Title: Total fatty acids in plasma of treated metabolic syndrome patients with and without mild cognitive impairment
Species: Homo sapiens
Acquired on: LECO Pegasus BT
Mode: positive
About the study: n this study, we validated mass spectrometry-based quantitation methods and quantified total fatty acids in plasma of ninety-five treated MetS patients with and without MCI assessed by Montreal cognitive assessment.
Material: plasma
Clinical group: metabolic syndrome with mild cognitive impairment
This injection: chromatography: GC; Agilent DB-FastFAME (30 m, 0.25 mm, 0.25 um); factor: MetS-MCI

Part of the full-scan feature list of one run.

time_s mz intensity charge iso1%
1136 79.054 6.1e3 - -
1268 55.054 1.2e2 - -
